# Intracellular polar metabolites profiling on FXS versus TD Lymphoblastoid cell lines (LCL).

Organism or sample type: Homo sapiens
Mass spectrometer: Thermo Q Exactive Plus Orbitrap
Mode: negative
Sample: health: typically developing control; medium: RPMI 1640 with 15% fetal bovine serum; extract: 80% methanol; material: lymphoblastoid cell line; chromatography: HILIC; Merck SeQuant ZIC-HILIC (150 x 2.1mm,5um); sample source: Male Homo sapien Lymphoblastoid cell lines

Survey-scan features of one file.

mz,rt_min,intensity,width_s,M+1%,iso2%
126.019,12.37,4.2e4,28,-,-
155.045,12.37,4.1e4,18,-,-
182.046,12.37,4.1e4,10,-,-
223.074,12.37,4.0e4,9,-,-
217.073,12.37,4.0e4,18,-,-
148.061,12.37,3.9e4,9,-,-
118.040,12.39,3.1e5,22,-,-
172.062,12.39,1.6e5,22,-,-
164.046,12.39,1.3e5,22,-,-
216.089,12.39,1.1e5,22,-,-
158.046,12.39,1.0e5,22,-,-
205.073,12.39,7.9e4,22,-,-
161.082,12.39,7.8e4,22,-,-
213.089,12.39,7.3e4,22,-,-
176.046,12.39,7.1e4,9,-,-
203.093,12.39,6.9e4,19,-,-
200.057,12.39,6.8e4,22,-,-
183.067,12.39,6.5e4,12,-,-
146.054,12.39,6.3e4,35,-,-
164.082,12.39,6.2e4,23,-,-
158.071,12.39,5.0e4,18,-,-
157.129,12.39,4.8e4,18,-,-
155.036,12.39,4.8e4,7,-,-
149.035,12.39,4.7e4,20,-,-
240.089,12.39,4.4e4,9,-,-
97.003,12.39,4.2e4,7,-,-
116.079,12.41,2.1e5,145,-,-
173.046,12.41,1.5e5,22,-,-
210.078,12.41,1.0e5,22,-,-
159.030,12.41,6.9e4,22,-,-
158.035,12.41,6.5e4,10,-,-
151.062,12.41,6.2e4,28,-,-
143.035,12.41,4.5e4,10,-,-
149.054,12.41,4.4e4,7,-,-
89.013,12.41,4.3e4,10,-,-
170.046,12.41,4.3e4,9,-,-
163.050,12.41,3.9e4,7,-,-
212.094,12.44,6.0e4,28,-,-
73.028,12.49,3.2e5,35,-,-
157.115,12.49,4.8e4,6,-,-
94.003,12.54,1.1e5,9,-,-
168.041,12.54,4.9e4,15,-,-
146.045,12.54,4.7e4,18,-,-
115.014,12.54,4.7e4,7,-,-
108.044,12.54,4.3e4,31,-,-
104.024,12.54,4.1e4,9,-,-
126.030,12.54,4.0e4,38,-,-
189.041,12.54,4.0e4,9,-,-
88.039,12.56,3.3e5,10,-,-
157.129,12.56,4.8e4,7,-,-
320.078,12.56,4.8e4,10,-,-
219.089,12.56,4.3e4,10,-,-
342.032,12.56,4.0e4,12,19,-
110.024,12.58,2.5e5,15,-,-
216.051,12.58,1.3e5,12,-,-
209.009,12.58,5.3e4,13,-,-
445.942,12.58,4.5e4,10,-,-
419.988,12.59,1.5e5,7,20,3
440.022,12.59,1.0e5,12,13,-
364.027,12.59,6.4e4,13,16,-
447.943,12.59,6.3e4,9,10,46
284.041,12.59,5.2e4,9,11,-
663.115,12.59,4.5e4,9,30,-
444.943,12.59,4.0e4,9,-,-
342.044,12.61,2.9e5,12,12,-
159.527,12.61,1.6e5,10,-,-
462.005,12.61,5.7e4,13,-,-
157.116,12.61,5.6e4,19,-,-
165.019,12.61,5.5e4,174,-,-
99.080,12.61,4.8e4,153,-,-
173.008,12.61,4.6e4,16,-,-
141.127,12.61,4.4e4,159,-,-
128.034,12.63,3.3e5,34,-,-
167.107,12.63,4.8e4,41,-,-
182.963,12.63,4.4e4,16,-,-
88.039,12.68,3.6e5,22,-,-
145.097,12.71,1.6e5,29,-,-
199.073,12.71,4.9e4,9,-,-
168.041,12.71,4.9e4,4,-,-
84.019,12.71,4.4e4,9,-,-
126.904,12.71,4.2e4,66,-,-
157.129,12.76,4.7e4,23,-,-
91.029,12.80,4.1e5,6,-,-
176.082,12.80,4.2e4,20,-,-
224.094,12.80,4.0e4,3,-,-
104.024,12.83,4.6e4,10,-,-
192.919,12.83,4.0e4,22,-,-
216.934,12.85,4.0e4,25,-,-
128.034,12.88,3.2e5,9,-,-
157.115,12.88,5.1e4,7,-,-
183.138,12.88,4.1e4,77,-,-
121.040,12.90,3.8e5,7,-,-
168.041,12.90,4.8e4,10,-,-
122.032,12.93,7.5e4,384,-,-
235.954,12.97,4.3e4,20,-,-
199.062,13.00,7.3e4,22,-,-
176.057,13.00,6.7e4,32,-,-
211.073,13.00,6.1e4,6,-,-
156.056,13.00,5.5e4,23,-,-
239.105,13.00,5.3e4,4,-,-
